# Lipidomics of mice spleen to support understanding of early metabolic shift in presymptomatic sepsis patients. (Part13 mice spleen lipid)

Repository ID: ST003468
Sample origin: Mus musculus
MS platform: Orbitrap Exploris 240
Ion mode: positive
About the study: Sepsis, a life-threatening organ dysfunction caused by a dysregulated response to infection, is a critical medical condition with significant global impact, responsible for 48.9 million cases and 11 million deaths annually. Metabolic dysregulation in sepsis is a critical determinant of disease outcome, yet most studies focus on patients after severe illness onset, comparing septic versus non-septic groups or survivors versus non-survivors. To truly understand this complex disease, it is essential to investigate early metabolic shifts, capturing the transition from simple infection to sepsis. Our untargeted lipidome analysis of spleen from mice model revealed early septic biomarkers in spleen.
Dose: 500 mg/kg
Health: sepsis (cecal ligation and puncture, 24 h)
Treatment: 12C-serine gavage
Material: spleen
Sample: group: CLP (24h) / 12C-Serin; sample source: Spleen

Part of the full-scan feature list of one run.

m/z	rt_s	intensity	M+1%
862.771	959	2.2e5	98
954.834	959	2.6e5	58
919.701	959	2.3e5	61
1026.293	960	1.9e6	194
824.766	960	7.4e5	63
898.771	960	6.2e5	-
903.726	960	4.0e5	47
1350.373	963	5.5e5	124
768.708	965	5.1e5	50
1452.478	966	2.9e5	133
846.755	967	4.2e5	57
900.279	967	3.9e5	116
820.739	967	2.7e5	65
851.710	967	2.3e5	61
1063.303	968	1.4e6	204
872.770	970	1.0e6	67
928.833	970	5.8e5	55
877.726	970	5.5e5	67
893.701	970	3.7e5	57
914.818	970	2.5e5	58
898.786	971	9.3e5	60
903.741	971	5.1e5	51
954.848	971	4.3e5	70
919.716	971	3.0e5	66
735.548	971	5.1e5	-
714.619	971	4.7e5	54
1425.392	973	6.2e5	116
782.723	973	4.2e5	56
1424.391	973	4.2e5	-
787.678	973	2.2e5	65
1100.312	975	9.0e5	212
936.791	975	3.9e5	148
926.803	979	2.9e5	55
1137.822	982	1.6e6	153
833.747	982	1.1e6	-
870.835	982	9.6e5	-
1137.321	982	7.0e5	-
570.547	982	2.5e5	-
843.814	982	2.4e5	-
202.078	983	1.9e6	14
796.739	983	1.7e6	45
884.855	983	1.5e6	-
855.814	983	1.3e6	-
856.818	983	1.1e6	-
913.894	983	6.1e5	59
973.798	983	5.9e5	119
899.875	983	5.4e5	75
849.721	983	4.7e5	-
203.086	983	4.3e5	-
902.740	983	4.1e5	51
838.786	983	3.7e5	-
817.668	983	3.5e5	44
690.619	983	3.3e5	-
919.730	983	2.6e5	-
753.062	983	2.6e5	-
973.298	983	2.4e5	-
776.573	983	2.3e5	-
822.754	983	9.2e5	57
852.799	983	8.7e5	53
801.693	983	6.9e5	46
878.816	983	4.5e5	60
827.710	983	3.6e5	45
864.801	983	2.2e5	-
701.193	983	2.1e5	-
848.770	985	2.2e6	53
904.832	985	1.1e6	63
853.727	985	1.0e6	55
890.817	985	4.4e5	62
874.786	986	1.9e6	64
930.848	986	9.8e5	65
879.741	986	9.3e5	57
869.699	986	5.3e5	63
895.715	986	5.1e5	68
916.833	986	4.1e5	55
942.849	986	2.3e5	64
900.802	987	1.1e6	63
892.827	987	7.3e5	68
905.757	987	5.0e5	65
956.864	987	4.7e5	81
921.731	987	3.2e5	66
1174.831	988	9.7e5	161
1174.331	988	4.0e5	-
1010.808	990	3.3e5	139
1128.990	992	2.5e5	88
810.755	993	6.2e5	60
866.817	993	4.7e5	57
815.711	993	3.3e5	58
1211.340	994	3.2e5	205
1248.850	1000	4.9e5	163
855.741	1001	1.0e6	51
850.786	1001	2.0e6	61
824.770	1001	1.8e6	60
906.848	1001	1.2e6	61
829.726	1001	9.4e5	57
871.715	1001	4.4e5	56
892.833	1001	4.2e5	60
845.700	1001	4.0e5	55
880.833	1002	1.2e6	61
876.801	1002	1.2e6	69
902.817	1002	8.6e5	63
932.864	1002	7.9e5	65
881.757	1002	5.8e5	68
958.880	1002	5.4e5	60
866.817	1002	4.7e5	50
907.773	1002	4.0e5	62
897.730	1002	3.3e5	56
918.849	1002	2.9e5	58
923.745	1003	2.3e5	66
960.890	1011	8.3e5	69
838.786	1011	5.6e5	57
894.849	1011	4.3e5	59
1322.869	1011	2.5e5	140
680.633	1012	9.1e5	52
1354.250	1012	6.2e5	118
1337.263	1012	4.3e5	-
700.599	1012	3.8e5	31
1332.317	1013	1.1e6	-
1326.278	1013	9.9e5	81
1026.996	1013	6.7e5	67
1316.295	1013	4.8e5	111
774.691	1013	3.4e5	29
696.608	1013	3.0e5	57
548.504	1013	2.7e5	40
674.672	1013	2.4e5	-
1331.230	1013	4.3e5	77
852.802	1018	8.8e5	57
908.864	1018	6.0e5	64
878.817	1018	4.7e5	61
857.757	1018	4.3e5	61
934.879	1018	2.9e5	63
883.773	1018	2.4e5	67
904.832	1018	2.2e5	78
873.732	1019	2.2e5	52
1028.953	1031	3.4e5	90
880.833	1033	7.2e5	57
936.896	1033	4.0e5	76
885.789	1033	3.1e5	60
964.926	1047	3.2e5	51
908.864	1048	3.8e5	63
1097.016	1050	2.2e5	87
1195.124	1068	4.6e5	96
1263.187	1082	9.2e5	94
473.377	1087	2.2e5	-
1331.250	1095	3.0e5	98
228.105	1170	8.0e5	-
243.942	1232	2.1e5	-
216.923	1234	3.1e5	-
723.535	1245	2.2e5	-
721.579	1248	4.0e5	46
360.363	1259	1.6e6	27
304.300	1260	4.2e5	22
368.425	1260	2.9e5	31
295.957	1260	6.2e5	-
488.301	1260	4.7e5	-
226.952	1261	1.5e6	4
272.944	1261	4.8e5	16
362.926	1261	4.3e5	7
566.889	1261	3.2e5	-
408.919	1261	2.7e5	19
242.925	1261	2.4e5	-
430.914	1262	6.5e5	6
395.411	1262	3.5e5	29
498.901	1262	3.5e5	-
217.105	1262	3.2e5	-
634.876	1262	2.8e5	-
492.884	1262	2.3e5	-
702.864	1262	2.2e5	-
424.897	1262	3.2e5	-
304.895	1262	2.4e5	-
288.922	1263	8.4e5	-
